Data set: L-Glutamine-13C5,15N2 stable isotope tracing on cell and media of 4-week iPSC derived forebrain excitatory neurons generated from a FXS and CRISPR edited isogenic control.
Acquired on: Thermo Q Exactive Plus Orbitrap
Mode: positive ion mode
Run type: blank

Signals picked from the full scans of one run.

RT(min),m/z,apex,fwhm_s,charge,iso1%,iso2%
15.67,165.077,3.9e4,23,-,-,-
15.67,217.191,3.6e4,20,-,-,-
15.69,375.937,8.6e4,148,-,-,-
15.69,300.645,6.3e4,23,-,-,-
15.69,193.108,5.6e4,19,-,-,-
15.69,252.158,5.2e4,10,-,-,-
15.69,135.067,4.7e4,9,-,-,-
15.69,251.200,4.4e4,12,-,-,-
15.72,251.174,5.1e4,19,-,-,-
15.72,389.345,4.6e4,9,-,-,-
15.72,209.165,3.9e4,13,-,-,-
15.72,181.108,3.8e4,7,-,-,-
15.72,200.201,3.7e4,7,-,-,-
15.74,184.108,4.3e4,30,-,-,-
15.74,187.144,4.0e4,10,-,-,-
15.74,121.973,3.9e4,22,-,-,-
15.74,123.117,3.1e4,10,-,-,-
15.77,297.960,1.2e5,114,-,-,-
15.77,181.122,4.8e4,40,-,-,-
15.77,297.242,4.4e4,10,-,-,-
15.79,88.079,4.4e4,19,-,-,-
15.79,160.901,3.9e4,17,-,-,-
15.81,173.165,5.4e4,116,-,-,-
15.81,133.101,4.6e4,37,-,-,-
15.81,266.079,4.5e4,16,-,-,-
15.84,374.903,1.8e5,114,-,-,-
15.84,219.983,6.2e4,72,-,-,-
15.86,129.102,7.5e5,48,-,-,-
15.86,164.093,5.2e4,45,-,-,-
15.86,232.118,4.9e4,33,-,-,-
15.86,164.921,4.6e4,10,-,-,-
15.86,113.104,4.1e4,13,-,-,-
15.89,189.123,5.9e4,27,-,-,-
15.89,168.069,5.8e4,12,-,-,-
15.89,75.064,4.0e4,26,-,-,-
15.89,291.640,3.9e4,10,-,-,-
15.91,186.944,4.1e5,185,1,15,-
15.91,191.179,5.1e4,12,-,-,-
15.91,150.074,4.8e4,81,-,-,-
15.91,413.212,4.7e4,14,-,-,-
15.93,195.138,4.9e4,71,-,-,-
15.93,230.175,4.4e4,17,-,-,-
15.96,120.972,2.5e5,187,-,-,-
15.96,99.067,5.9e4,63,-,-,-
15.96,252.158,5.0e4,26,-,-,-
15.96,120.102,4.9e4,39,-,-,-
15.96,238.180,4.9e4,23,-,-,-
15.96,296.918,3.7e4,9,-,-,-
15.98,149.096,5.3e4,30,-,-,-
15.98,173.117,4.4e4,14,-,-,-
15.98,175.108,4.2e4,30,-,-,-
15.98,183.102,4.1e4,65,-,-,-
15.98,163.108,3.7e4,16,-,-,-
16.01,135.117,5.4e4,23,-,-,-
16.01,227.200,4.3e4,12,-,-,-
16.01,222.149,4.2e4,9,-,-,-
16.01,232.170,3.9e4,20,-,-,-
16.01,296.051,3.9e4,33,-,-,-
16.03,116.082,6.6e4,39,-,-,-
16.03,284.927,5.6e4,26,-,-,-
16.03,378.874,5.4e4,19,-,-,-
16.06,201.123,3.6e4,9,-,-,-
16.08,105.045,4.7e4,13,-,-,-
16.10,202.922,2.1e5,63,-,-,-
16.10,130.098,5.5e4,19,-,-,-
16.10,389.345,4.7e4,14,-,-,-
16.10,356.856,4.3e4,16,-,-,-
16.10,285.181,4.1e4,13,-,-,-
16.10,135.067,4.0e4,9,-,-,-
16.13,170.092,6.3e4,48,-,-,-
16.13,71.069,4.3e4,13,-,-,-
16.13,103.131,4.2e4,10,-,-,-
16.13,112.062,4.1e4,19,-,-,-
16.15,191.093,5.8e4,16,-,-,-
16.15,180.138,5.2e4,10,-,-,-
16.15,177.113,5.1e4,14,-,-,-
16.15,208.170,4.6e4,9,-,-,-
16.15,429.279,4.0e4,9,-,-,-
16.15,175.123,3.3e4,10,-,-,-
16.17,155.093,5.2e4,16,-,-,-
16.17,112.040,5.1e4,22,-,-,-
16.17,402.882,4.6e4,16,-,-,-
16.17,159.100,4.4e4,12,-,-,-
16.17,193.108,4.3e4,27,-,-,-
16.20,362.897,4.9e4,26,-,-,-
16.20,74.101,4.8e4,9,-,-,-
16.22,147.068,4.1e4,19,-,-,-
16.25,96.081,8.5e5,49,-,-,-
16.25,219.983,5.8e4,10,-,-,-
16.25,400.244,5.6e4,69,-,-,-
16.25,163.087,5.6e4,14,-,-,-
16.25,183.149,5.5e4,33,-,-,-
16.27,83.061,8.8e5,45,1,5,-
16.27,313.176,5.9e4,42,-,-,-
16.27,383.217,5.3e4,42,-,-,-
16.27,98.080,5.1e4,59,-,-,-
16.27,212.106,5.0e4,26,-,-,-
16.27,136.112,4.6e4,17,-,-,-
16.29,198.128,4.8e4,19,-,-,-
16.29,194.154,4.5e4,14,-,-,-
16.29,173.117,4.4e4,9,-,-,-
16.29,184.097,3.9e4,7,-,-,-
16.32,290.269,6.1e4,84,-,-,-
16.32,142.098,5.8e4,71,-,-,-
16.32,228.934,4.8e4,30,-,-,-
16.32,185.117,4.0e4,27,-,-,-
16.34,144.927,5.7e5,175,-,-,-
16.34,133.086,4.9e4,33,-,-,-
16.34,146.926,4.8e4,9,-,-,-
16.34,141.091,4.6e4,9,-,-,-
16.34,119.061,4.1e4,12,-,-,-
16.37,160.965,5.8e4,50,-,-,-
